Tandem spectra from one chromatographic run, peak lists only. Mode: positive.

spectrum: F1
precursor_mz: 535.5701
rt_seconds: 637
- (133.146,368)
- (134.159,22)
- (177.229,355)
- (195.223,41)
- (221.219,101)
- (239.278,44)
- (265.267,107)
- (283.210,999)
- (284.336,102)
- (297.283,78)
- (341.338,515)
- (342.353,100)
- (385.333,290)
- (386.428,68)
- (447.521,167)
- (491.453,113)
- (492.514,32)
END

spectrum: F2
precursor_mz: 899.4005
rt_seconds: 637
- (233.191,65)
- (291.059,38)
- (383.042,59)
- (469.269,402)
- (470.361,71)
- (471.475,39)
- (503.152,34)
- (532.038,28)
- (555.331,871)
- (556.310,212)
- (557.370,67)
- (641.294,956)
- (642.347,249)
- (643.427,90)
- (727.404,795)
- (728.369,294)
- (729.327,106)
- (735.417,46)
- (813.538,999)
- (814.534,433)
- (815.555,95)
- (881.735,27)
- (888.775,43)
- (897.715,29)
END

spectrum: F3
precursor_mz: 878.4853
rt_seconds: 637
- (240.902,405)
- (326.874,982)
- (345.283,297)
- (412.133,198)
- (413.012,598)
- (431.233,602)
- (498.135,166)
- (498.983,933)
- (499.986,229)
- (517.181,877)
- (518.149,172)
- (584.369,191)
- (584.994,999)
- (586.115,214)
- (603.122,708)
- (604.115,188)
- (670.252,123)
- (670.938,903)
- (671.914,297)
- (689.221,469)
- (756.466,174)
- (757.162,579)
- (758.146,179)
- (775.269,443)
- (776.283,179)
- (843.106,291)
- (861.142,991)
- (862.290,396)
END

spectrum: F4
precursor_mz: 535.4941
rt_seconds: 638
- (133.115,393)
- (141.075,20)
- (155.029,21)
- (161.179,23)
- (169.114,22)
- (177.213,326)
- (178.193,28)
- (195.218,41)
- (221.117,90)
- (239.284,30)
- (265.164,112)
- (283.122,999)
- (284.231,131)
- (297.305,83)
- (341.333,562)
- (385.208,309)
- (386.364,84)
- (447.424,164)
- (491.440,118)
- (492.490,41)
END

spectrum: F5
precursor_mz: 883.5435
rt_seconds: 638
- (326.966,220)
- (367.286,128)
- (433.176,127)
- (453.287,388)
- (498.830,165)
- (499.955,243)
- (500.974,192)
- (518.258,132)
- (519.126,208)
- (539.295,795)
- (540.290,258)
- (586.089,169)
- (586.948,284)
- (604.266,121)
- (605.256,157)
- (625.374,783)
- (626.365,304)
- (672.093,136)
- (672.991,334)
- (691.323,142)
- (711.456,668)
- (712.384,227)
- (758.995,247)
- (777.295,228)
- (797.437,999)
- (798.476,395)
- (863.173,794)
- (864.217,189)
END

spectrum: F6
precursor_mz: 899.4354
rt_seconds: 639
- (233.203,66)
- (291.311,49)
- (299.750,86)
- (328.683,44)
- (349.161,49)
- (383.191,43)
- (386.691,54)
- (469.246,341)
- (470.229,55)
- (474.033,45)
- (502.954,60)
- (532.176,47)
- (555.269,886)
- (556.349,166)
- (557.379,68)
- (641.402,986)
- (642.420,190)
- (643.359,110)
- (727.449,771)
- (728.482,205)
- (729.422,117)
- (734.904,62)
- (813.289,999)
- (814.371,378)
- (815.504,189)
- (861.391,51)
- (881.365,85)
- (897.728,150)
END

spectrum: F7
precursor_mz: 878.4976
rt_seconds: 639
- (240.995,329)
- (259.178,128)
- (327.073,555)
- (345.099,334)
- (412.391,125)
- (412.997,435)
- (431.211,578)
- (432.246,105)
- (498.878,840)
- (500.031,185)
- (517.204,720)
- (518.251,144)
- (584.200,206)
- (584.990,739)
- (586.080,185)
- (603.296,522)
- (604.296,119)
- (671.069,999)
- (672.187,172)
- (689.191,301)
- (690.390,159)
- (757.178,450)
- (758.138,158)
- (775.229,478)
- (776.254,137)
- (842.885,281)
- (861.264,963)
- (862.341,242)
END

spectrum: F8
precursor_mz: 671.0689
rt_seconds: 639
- (235.130,41)
- (239.268,84)
- (326.891,406)
- (411.850,45)
- (412.993,376)
- (431.277,100)
- (496.908,85)
- (497.940,142)
- (499.019,949)
- (584.892,999)
- (603.518,48)
END

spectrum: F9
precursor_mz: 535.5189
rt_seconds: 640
- (155.115,20)
- (177.131,321)
- (178.152,26)
- (221.223,92)
- (239.250,45)
- (253.081,28)
- (265.199,87)
- (283.242,999)
- (284.253,88)
- (341.270,528)
- (385.299,312)
- (386.256,70)
- (429.349,26)
- (447.454,145)
- (448.422,35)
- (491.505,103)
- (492.586,49)
END

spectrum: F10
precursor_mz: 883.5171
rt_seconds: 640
- (326.872,201)
- (327.941,160)
- (412.653,137)
- (413.874,143)
- (453.210,371)
- (499.011,150)
- (499.998,155)
- (500.829,237)
- (518.288,194)
- (519.263,157)
- (539.312,763)
- (540.322,180)
- (585.176,150)
- (586.271,264)
- (587.048,171)
- (605.298,159)
- (625.382,765)
- (626.390,206)
- (673.042,326)
- (711.368,654)
- (712.444,286)
- (759.109,236)
- (777.231,193)
- (797.396,999)
- (798.464,412)
- (862.705,162)
- (863.325,604)
- (864.220,274)
END

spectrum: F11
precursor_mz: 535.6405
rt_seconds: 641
- (177.089,389)
- (178.152,27)
- (221.255,93)
- (239.253,41)
- (253.245,34)
- (265.159,95)
- (283.212,999)
- (284.292,113)
- (341.332,540)
- (385.268,295)
- (386.311,64)
- (447.433,174)
- (448.511,72)
- (491.534,156)
- (492.595,32)
- (533.426,42)
END

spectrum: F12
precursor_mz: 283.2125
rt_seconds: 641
- (89.063,454)
- (133.075,971)
- (134.145,69)
- (177.205,999)
- (195.169,248)
- (221.130,67)
- (239.245,184)
- (265.195,102)
END

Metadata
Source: Natrarchaeobius chitinivorans
Mass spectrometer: LTQ XL
Preparation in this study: Freeze-dried biomass extracted by modified Bligh-Dyer, redissolved in hexane:isopropanol:water, analysed by normal-phase HPLC-ion trap MS (LTQ XL).
Material: archaeal biomass lipid extract
Setting: hypersaline lake isolate
Title: Lipidome of archaea From Hypersaline Lakes2
Keywords: amylolytic natronoarchaea, sulfur-respiring haloarchaea, hypersaline lakes, lipids, archaea
Accession: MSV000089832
